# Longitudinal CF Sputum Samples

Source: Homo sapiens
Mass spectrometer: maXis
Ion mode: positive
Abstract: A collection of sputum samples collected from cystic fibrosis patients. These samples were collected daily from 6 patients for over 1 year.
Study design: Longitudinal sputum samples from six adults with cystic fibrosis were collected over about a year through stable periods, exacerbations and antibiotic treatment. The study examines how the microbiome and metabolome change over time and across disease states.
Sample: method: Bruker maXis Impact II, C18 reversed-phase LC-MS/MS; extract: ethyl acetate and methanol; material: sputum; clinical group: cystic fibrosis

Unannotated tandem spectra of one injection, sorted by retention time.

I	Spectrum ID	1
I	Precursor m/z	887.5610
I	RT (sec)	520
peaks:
	113.0647;6
	133.1036;5
	171.1166;6
	184.0750;36
	185.0797;16
	185.1904;5
	186.0758;4
	192.0710;4
	247.2440;5
	250.1315;5
	265.2644;7
	267.2651;5
	283.0161;52
	287.2317;10
	339.2987;7
	341.3068;19
	342.3031;12
	361.2759;5
	397.1869;5
	407.3527;5
	506.3586;5
	596.2141;4
	625.5266;14
	627.5336;100
	628.5291;45
	629.5499;45
	630.5508;8
	631.5640;6
	632.6030;7
	721.5394;5
	742.5711;11
	772.6166;6
	774.5660;5
	885.5399;11
	885.6669;5
	887.5492;10

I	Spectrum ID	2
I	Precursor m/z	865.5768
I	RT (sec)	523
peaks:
	109.0354;9
	147.1171;6
	161.1337;8
	184.0744;67
	185.0744;5
	203.0657;8
	208.0068;7
	219.1407;9
	263.2401;6
	267.2678;8
	277.1032;8
	335.1808;6
	339.2845;5
	361.2848;8
	361.3677;7
	382.3242;5
	389.3168;7
	390.3194;8
	461.2312;5
	472.3494;6
	475.3719;5
	601.5245;10
	603.5331;57
	604.5367;31
	605.5510;100
	606.5451;53
	607.5555;13
	607.5990;6
	609.5815;5
	723.6534;7
	740.5514;5
	742.5831;5
	746.6063;7
	810.5486;5
	815.9031;9
	861.7079;5

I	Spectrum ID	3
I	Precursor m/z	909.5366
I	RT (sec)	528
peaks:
	151.0847;9
	183.1164;7
	184.0755;100
	185.0807;5
	203.0530;5
	262.0509;10
	265.0032;5
	283.0235;37
	283.2962;6
	284.0226;5
	292.2176;8
	341.2996;5
	348.0829;7
	361.2780;8
	463.2354;7
	499.4208;5
	525.2655;5
	525.5327;5
	575.8102;5
	579.8209;5
	605.5571;5
	629.5432;6
	631.5591;25
	632.5681;7
	650.5337;9
	651.5123;5
	739.5504;5
	750.4053;5
	768.5681;5
	794.5942;6
	905.7312;10
	906.7245;6
	909.5433;11

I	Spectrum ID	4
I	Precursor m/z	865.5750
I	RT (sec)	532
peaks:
	95.0887;10
	121.1037;7
	125.0005;13
	133.1012;7
	146.9877;7
	147.1138;10
	155.0075;7
	184.0747;80
	185.0796;14
	264.2706;6
	265.2475;9
	297.2655;7
	339.2843;9
	341.3094;10
	390.2761;6
	392.2854;7
	394.1965;7
	423.3689;6
	464.3543;8
	589.4595;6
	601.5015;16
	603.5338;45
	604.5607;22
	605.5468;100
	606.5596;35
	607.5601;12
	659.4940;7
	683.5865;10
	683.6486;6
	689.5931;7
	711.5167;9
	727.6832;7
	747.6161;18
	768.5800;10
	805.5583;6
	863.6326;14

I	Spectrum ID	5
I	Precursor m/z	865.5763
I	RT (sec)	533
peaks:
	102.0565;8
	179.1850;11
	184.0739;100
	185.0714;5
	237.1118;8
	238.0596;6
	265.2504;6
	267.2618;5
	341.2887;5
	342.3032;5
	389.2993;7
	390.3106;5
	391.1853;5
	466.5536;6
	551.4866;7
	562.4725;6
	601.5049;4
	603.5339;77
	604.5334;25
	605.5488;75
	606.5490;23
	607.5682;7
	629.5472;6
	644.4606;5
	656.9813;6
	722.6714;6
	807.6508;4
	862.3146;6
	863.6296;11

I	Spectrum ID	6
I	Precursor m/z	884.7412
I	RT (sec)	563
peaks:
	86.0989;4
	133.1003;3
	184.0748;100
	184.1714;3
	185.0755;4
	186.0753;2
	188.1026;3
	239.1236;2
	269.2142;3
	283.0191;12
	283.2064;2
	301.0339;3
	341.3098;3
	350.1879;2
	398.3618;2
	599.2960;3
	605.5413;6
	609.9031;3
	625.5093;4
	626.5206;5
	627.5255;11
	628.5202;5
	681.4852;3
	701.5280;3
	726.5605;4
	742.5697;2
	744.5726;3
	768.6230;3
	772.6815;2
	773.6387;2
	817.5719;3
	881.7089;7
	882.7186;14

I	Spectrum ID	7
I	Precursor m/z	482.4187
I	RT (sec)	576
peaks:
	85.0324;63
	86.1003;8
	95.0906;9
	97.0152;7
	103.0439;8
	114.0397;7
	116.0542;11
	118.0514;7
	120.0886;7
	121.1021;12
	123.1197;13
	128.0537;10
	132.1053;14
	133.0976;10
	134.1034;7
	136.1252;7
	140.1057;7
	144.1053;18
	170.9938;8
	172.0799;33
	187.0922;7
	203.1988;11
	211.1501;10
	231.2074;7
	248.0023;9
	250.1704;8
	256.1016;8
	266.2870;30
	269.1730;9
	308.2903;7
	324.2728;96
	325.2739;14
	340.2982;10
	380.3455;14
	423.3412;8
	482.4196;100

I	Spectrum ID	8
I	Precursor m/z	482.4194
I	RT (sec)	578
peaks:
	82.0374;8
	85.0324;78
	85.0545;11
	95.0920;13
	107.0881;15
	109.1083;12
	111.0834;7
	116.0616;12
	123.0423;6
	123.1212;12
	128.0692;6
	132.0997;7
	133.1069;9
	141.0739;7
	144.1041;30
	172.0807;24
	173.0168;7
	194.1931;8
	195.1783;7
	209.1886;7
	225.1675;10
	227.1275;8
	264.2694;8
	266.2835;43
	284.2005;8
	297.2032;9
	300.0843;6
	307.2438;7
	311.2233;13
	321.3159;9
	323.3174;6
	324.2725;63
	325.2724;17
	334.3476;17
	339.2943;13
	482.4212;100

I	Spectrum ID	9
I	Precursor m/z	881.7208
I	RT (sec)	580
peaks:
	184.0750;100
	185.0771;10
	818.6201;3
	819.6176;4
	820.6163;3
	877.6766;3
	878.6941;12
	879.6943;8
	881.7180;4

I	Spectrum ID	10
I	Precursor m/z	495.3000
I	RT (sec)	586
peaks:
	101.0268;5
	123.0830;5
	125.1003;7
	184.0722;11
	190.0183;5
	214.0851;5
	259.2048;7
	267.1125;6
	306.1547;4
	324.3644;5
	475.4056;5
	495.2985;100

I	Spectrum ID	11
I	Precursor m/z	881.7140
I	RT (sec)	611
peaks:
	184.0749;100
	185.0773;8
	282.2845;4
	469.7747;4
	538.5240;5
	556.5224;11
	556.5818;2
	557.5336;3
	558.5248;3
	575.4760;3
	603.5458;3
	625.5056;2
	720.4163;2
	760.5984;3
	769.5933;3
	818.6182;3
	877.6783;4
	878.6846;8
	879.7026;9
	881.7050;3

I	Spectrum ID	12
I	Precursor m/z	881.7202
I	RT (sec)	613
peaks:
	95.0901;3
	146.9845;8
	184.0751;100
	185.0787;21
	185.1932;4
	186.0786;4
	301.9670;2
	305.9843;5
	318.3013;3
	397.3002;3
	526.2277;3
	538.5153;5
	539.5370;4
	556.5444;13
	557.5274;2
	559.5323;4
	683.8137;2
	697.4437;3
	819.6166;4
	820.6366;3
	838.5695;3
	877.6589;8
	877.7205;3
	878.6932;14
	879.6940;7
	881.7163;9

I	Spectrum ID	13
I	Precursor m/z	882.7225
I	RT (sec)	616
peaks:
	184.0751;100
	185.0805;14
	186.0774;10
	291.1521;4
	346.2859;3
	454.3700;3
	478.3157;3
	526.3090;3
	539.5198;3
	556.5288;6
	598.3109;3
	627.5563;5
	695.4785;3
	743.5863;3
	749.9893;4
	816.6004;3
	819.6193;4
	820.6356;7
	878.6913;4
	879.6949;8
	880.7101;10

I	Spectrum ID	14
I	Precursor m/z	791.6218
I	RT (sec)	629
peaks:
	184.0744;100
	185.0781;14
	186.0800;4
	605.5500;3
	735.5311;2
	787.6038;2
	788.6131;10
	789.6160;6

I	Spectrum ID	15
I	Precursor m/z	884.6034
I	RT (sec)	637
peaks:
	135.0833;4
	146.9882;4
	184.0752;35
	184.1132;4
	283.0280;4
	628.5436;5
	847.5234;3
	881.7132;3
	882.7150;4
	884.6038;100

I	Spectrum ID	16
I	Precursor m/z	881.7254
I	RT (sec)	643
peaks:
	86.1015;6
	125.0003;4
	184.0741;100
	185.0967;4
	186.0737;3
	221.2295;4
	304.1976;4
	369.3459;3
	696.6290;3
	797.5151;3
	817.5250;3
	821.6184;3
	877.6696;5
	877.7073;5
	878.6937;14
	879.7126;6

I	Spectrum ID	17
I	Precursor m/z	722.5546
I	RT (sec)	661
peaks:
	85.0689;1
	105.0748;1
	120.9709;1
	121.1013;1
	125.0018;2
	133.0992;1
	164.0077;2
	175.1773;1
	184.0742;52
	185.0815;4
	203.1784;3
	266.2830;1
	269.2231;1
	279.2693;4
	280.2728;1
	330.2759;1
	361.2737;23
	362.2787;5
	364.2595;5
	540.4786;2
	583.5056;5
	664.4597;2
	681.4772;5
	683.4816;1
	720.5883;3
	722.5551;100

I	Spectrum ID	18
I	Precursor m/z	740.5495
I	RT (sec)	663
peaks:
	86.1028;3
	97.0734;3
	111.1202;2
	125.0027;4
	146.9811;3
	164.0156;2
	184.0749;100
	185.0791;11
	361.2651;3
	388.2805;2
	535.5054;5
	537.5220;3
	601.5188;7
	602.5269;4
	603.5388;17
	604.5314;2
	682.4830;3
	683.4869;5
	684.5028;3
	736.6053;4
	740.5579;3

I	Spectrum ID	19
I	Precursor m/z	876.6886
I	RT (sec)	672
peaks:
	97.1029;6
	165.0159;6
	184.0740;100
	184.1032;13
	185.0818;8
	264.2610;6
	418.0014;5
	603.5418;5
	605.5585;7
	668.5983;7
	669.5814;6
	671.6229;8
	691.5975;5
	693.6145;5
	756.5425;5
	808.5755;14
	809.5480;7
	810.5994;10
	811.5917;7
	817.5991;10
	817.9742;6
	830.4276;6
	872.6618;6
	873.5882;6
	874.6894;11
	876.6806;30

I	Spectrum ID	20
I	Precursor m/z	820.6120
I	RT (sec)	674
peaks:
	83.0873;3
	86.1009;5
	95.0910;3
	125.0009;3
	137.0559;3
	146.9827;6
	156.1867;3
	178.1267;3
	184.0460;3
	184.0737;100
	184.1622;3
	185.0801;17
	195.0047;2
	206.0557;3
	217.1908;4
	393.3919;2
	479.2927;2
	481.2490;3
	632.5801;3
	635.5359;3
	639.5814;2
	655.5680;3
	664.2515;3
	681.5777;3
	749.4918;3
	759.5385;9
	760.5267;7
	760.5817;4
	761.5549;9
	762.5535;5
	763.5532;4
	765.5531;3
	810.5922;3
	816.6482;3
	818.6036;17
	820.6176;16

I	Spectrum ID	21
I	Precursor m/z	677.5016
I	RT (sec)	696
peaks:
	111.0858;6
	177.1145;4
	184.0727;44
	196.0645;6
	280.2781;4
	366.3711;5
	435.2765;14
	463.1870;5
	562.2693;4
	585.4600;4
	586.3203;5
	590.4686;8
	591.4642;9
	605.5037;5
	607.3872;4
	659.4922;13
	675.4998;9
	677.5021;100

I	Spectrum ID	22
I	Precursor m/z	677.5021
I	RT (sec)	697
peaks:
	182.1960;7
	184.0758;69
	185.0839;7
	189.1581;7
	302.1944;6
	311.2578;9
	367.3286;7
	435.2774;7
	515.3226;5
	536.5425;7
	537.5136;5
	590.4642;14
	591.4781;10
	604.0734;7
	615.4853;6
	659.4719;8
	677.5041;100

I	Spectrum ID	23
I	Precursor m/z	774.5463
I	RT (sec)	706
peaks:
	95.0902;14
	123.1192;5
	164.0050;5
	184.0750;100
	185.0780;6
	203.2118;5
	392.3021;5
	463.2398;6
	492.3644;5
	631.5659;5
	633.5616;8
	634.5342;5
	649.5476;6
	723.5177;6
	730.4962;16
	731.4795;6
	731.5435;5
	772.5339;8
	772.6230;17
	774.5392;18

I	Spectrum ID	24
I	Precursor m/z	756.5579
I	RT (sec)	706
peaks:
	135.1142;2
	171.1049;3
	184.0467;3
	184.0746;100
	185.0769;10
	186.0767;3
	263.2743;2
	271.2424;3
	295.2249;3
	337.1653;3
	338.3522;3
	339.2932;6
	361.2792;5
	362.2724;5
	363.2803;2
	389.3122;3
	497.3335;2
	551.5022;4
	552.5043;2
	553.5155;5
	573.4896;3
	575.6578;2
	614.5652;3
	617.5878;3
	695.4604;4
	697.4876;2
	697.5729;3

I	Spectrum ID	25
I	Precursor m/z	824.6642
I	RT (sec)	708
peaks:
	104.1116;5
	146.9861;8
	184.0761;100
	185.0723;10
	235.1370;8
	425.1776;8
	483.3530;10
	536.4127;5
	681.5748;6
	753.5300;5
	809.5725;7
	822.6054;10
	823.0028;5
	824.6557;8

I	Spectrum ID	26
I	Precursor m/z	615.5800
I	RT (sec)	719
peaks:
	179.0674;8
	179.1021;5
	217.0972;7
	220.1443;7
	229.1355;8
	277.0490;8
	284.2986;6
	295.1510;14
	338.1617;5
	363.1423;7
	406.1694;31
	409.2113;6
	518.4276;6
	558.4791;5
	612.4828;6
	615.5732;100

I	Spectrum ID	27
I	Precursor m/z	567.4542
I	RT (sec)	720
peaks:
	83.0895;12
	86.0975;10
	87.0261;6
	111.0313;10
	111.0804;6
	126.1371;6
	132.1090;10
	137.1364;7
	138.1344;5
	172.0780;25
	197.0770;7
	240.1876;5
	271.2447;6
	282.2791;7
	310.3078;9
	311.3119;7
	331.3516;6
	349.3650;12
	350.3807;32
	351.3742;8
	362.3716;6
	365.3175;9
	374.4281;7
	375.3722;6
	383.1223;6
	391.3406;12
	392.3587;8
	408.3656;100
	409.3695;45
	410.3707;12
	418.4444;12
	464.4437;21
	465.4630;15
	507.2706;7
	522.4482;9
	567.4474;72

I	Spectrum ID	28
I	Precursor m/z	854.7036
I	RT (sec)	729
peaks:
	184.0749;100
	184.1102;8
	185.0811;9
	193.0835;6
	205.0882;5
	221.1089;5
	431.0989;5
	479.3144;5
	564.4509;4
	724.5053;6
	782.5549;6
	783.5658;10
	791.5958;5
	793.6255;5
	794.5903;5
	795.6112;4
	799.6461;6
	813.5735;5
	851.6958;6
	854.6972;17

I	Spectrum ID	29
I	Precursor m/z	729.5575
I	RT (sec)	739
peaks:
	109.1067;12
	120.9653;8
	121.1072;10
	135.1158;7
	137.1343;7
	146.9837;7
	148.1282;8
	149.0938;8
	155.1769;9
	161.1248;6
	164.0138;11
	167.1486;8
	183.2142;9
	184.0736;100
	184.2016;13
	197.0785;8
	213.1496;12
	247.2441;7
	248.2485;9
	252.2742;7
	257.1300;8
	263.2361;7
	265.2521;10
	307.2941;10
	337.2755;33
	339.2854;100
	340.2859;16
	361.2622;11
	364.2695;9
	390.2787;26
	543.4335;7
	589.5736;10
	670.4882;7
	726.5708;14
	727.4489;9
	727.5430;10

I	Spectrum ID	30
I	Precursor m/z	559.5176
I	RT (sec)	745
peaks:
	125.0964;8
	162.0603;8
	162.9728;7
	170.0633;5
	171.1067;7
	180.0720;7
	195.1021;5
	204.0922;6
	211.0962;5
	233.0746;8
	277.1302;5
	279.2637;5
	284.3040;7
	293.1723;8
	349.1951;5
	361.2444;8
	415.3601;5
	513.4741;6
	559.5135;100

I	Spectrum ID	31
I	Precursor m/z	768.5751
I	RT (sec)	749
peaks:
	86.0986;4
	93.0764;2
	104.1084;2
	133.0827;3
	137.1342;3
	146.9849;7
	164.0105;19
	181.0881;3
	184.0739;100
	311.2466;3
	463.2321;3
	563.5323;2
	564.5335;4
	583.4962;3
	585.5283;3
	604.5402;4
	605.5300;3
	606.5487;2
	625.5137;8
	626.5319;2
	626.5684;3
	627.5284;12
	629.5527;3
	630.5549;3
	646.5708;2
	707.4832;6
	709.5128;11
	710.5157;7
	711.5331;4
	723.4902;8
	724.4843;3
	729.4857;8
	761.6227;2
	764.9933;2
	766.5756;5
	768.5653;9

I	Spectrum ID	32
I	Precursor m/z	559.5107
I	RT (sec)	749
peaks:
	113.0605;11
	115.0787;15
	123.0441;10
	137.0984;12
	219.1332;11
	221.1112;11
	255.1544;12
	269.1311;12
	284.2899;12
	286.0122;14
	291.1582;9
	295.1549;14
	333.2670;9
	355.1649;10
	359.2534;10
	392.2066;11
	459.2527;8
	501.3466;8
	557.4069;10
	559.5128;100

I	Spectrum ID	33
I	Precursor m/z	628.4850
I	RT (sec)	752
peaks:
	137.0578;4
	207.0993;7
	223.0868;5
	265.2758;6
	267.1167;6
	268.2662;6
	300.0505;5
	301.0645;4
	308.1620;5
	317.1313;5
	323.2707;6
	355.0632;7
	356.0674;6
	359.0254;6
	560.4971;100
	561.4989;29
	562.5248;6
	571.4697;6
	580.5529;5
	625.3848;6

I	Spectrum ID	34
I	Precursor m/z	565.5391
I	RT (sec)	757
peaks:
	97.0324;4
	97.1053;4
	109.1076;4
	120.0547;3
	121.1151;2
	123.1194;3
	156.1423;3
	191.0726;3
	191.1793;3
	205.2041;3
	252.2727;8
	253.2748;4
	254.2739;3
	255.0822;4
	255.1271;3
	262.2506;7
	263.2546;6
	264.2682;100
	265.2738;33
	266.2807;4
	279.1124;3
	281.2833;3
	282.2760;23
	283.2761;3
	284.2954;2
	299.3081;3
	310.3222;5
	310.3576;3
	319.2289;3
	324.3258;2
	336.2112;3
	353.1927;3
	391.3090;3
	463.4119;3
	530.5235;3
	546.5191;4

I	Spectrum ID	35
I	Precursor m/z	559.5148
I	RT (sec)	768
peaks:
	96.0589;9
	113.0603;6
	121.0644;6
	122.0497;10
	123.0453;8
	133.1004;8
	161.1378;6
	163.0738;8
	163.1142;7
	191.1440;6
	235.1307;7
	237.1122;13
	239.1277;7
	247.2036;6
	253.1069;7
	259.1546;5
	264.1690;7
	267.1220;7
	269.1396;5
	293.1740;7
	307.1865;7
	309.1484;8
	311.2931;7
	313.1708;7
	417.2868;5
	489.0315;6
	556.3339;10
	557.4979;6
	559.5121;100

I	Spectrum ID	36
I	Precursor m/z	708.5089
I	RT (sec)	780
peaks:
	146.1156;2
	161.1332;2
	184.0724;35
	185.0770;3
	277.1389;2
	313.2719;3
	328.8015;3
	344.1216;2
	377.3111;3
	379.2462;2
	420.4137;3
	439.2081;8
	440.2066;4
	450.2098;3
	486.9948;2
	495.2593;43
	496.2725;22
	551.3239;76
	552.3304;28
	553.3367;7
	554.3399;3
	565.5468;3
	567.4349;3
	606.9534;2
	607.3881;100
	607.4845;2
	607.6075;2
	608.2486;2
	608.3901;44
	609.3934;13
	663.4496;61
	664.4526;45
	665.4561;7
	666.4520;5
	688.4587;4
	708.5102;4

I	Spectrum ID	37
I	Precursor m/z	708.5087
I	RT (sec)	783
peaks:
	184.0747;7
	439.2038;6
	495.2617;60
	496.2656;14
	497.2672;3
	551.3254;91
	552.3291;32
	553.3329;5
	607.3897;100
	608.3915;44
	609.3921;11
	663.4505;86
	664.4527;40
	665.4579;10

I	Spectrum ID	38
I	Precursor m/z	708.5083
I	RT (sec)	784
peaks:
	184.0727;12
	439.2040;6
	440.2023;3
	495.2642;59
	496.2682;18
	497.2705;3
	551.3244;92
	552.3269;21
	553.3267;9
	607.3887;100
	608.3946;28
	609.3907;8
	663.4487;84
	664.4537;39
	665.4582;14
	706.5800;2
	708.5101;3

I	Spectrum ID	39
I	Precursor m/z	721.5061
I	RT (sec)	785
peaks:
	79.0567;5
	97.0781;4
	107.0878;4
	120.9667;7
	120.9837;4
	131.0853;3
	135.1184;7
	146.0003;9
	147.1198;4
	149.1303;6
	163.1096;3
	164.0150;7
	184.0737;100
	184.1201;4
	185.1315;4
	187.0716;3
	193.1924;3
	262.2526;4
	263.2056;3
	279.2650;5
	339.2987;3
	361.2707;15
	417.2376;3
	460.2699;4
	551.3190;10
	561.5294;8
	577.5277;10
	591.2148;4
	602.3185;4
	607.3918;6
	647.4312;4
	663.4561;4
	664.4637;7
	679.4844;4
	681.4777;17
	685.4436;14

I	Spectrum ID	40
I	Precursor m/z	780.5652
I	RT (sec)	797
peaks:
	86.0997;4
	95.0874;2
	146.9857;21
	164.9915;3
	184.0748;100
	185.0768;10
	186.0833;5
	269.2344;2
	295.3252;2
	307.3000;5
	337.2664;3
	339.2858;3
	361.2742;26
	362.2788;3
	387.2909;9
	388.2926;4
	389.3019;5
	392.2879;5
	418.3048;3
	441.2427;3
	577.5148;6
	597.4908;4
	599.4948;10
	600.4991;6
	601.5133;3
	637.5519;3
	639.5630;3
	721.4659;8
	721.5121;4
	722.5175;3
	723.4887;18
	724.5004;7
	725.5248;4
	734.5134;5
	776.6339;3
	780.5552;10
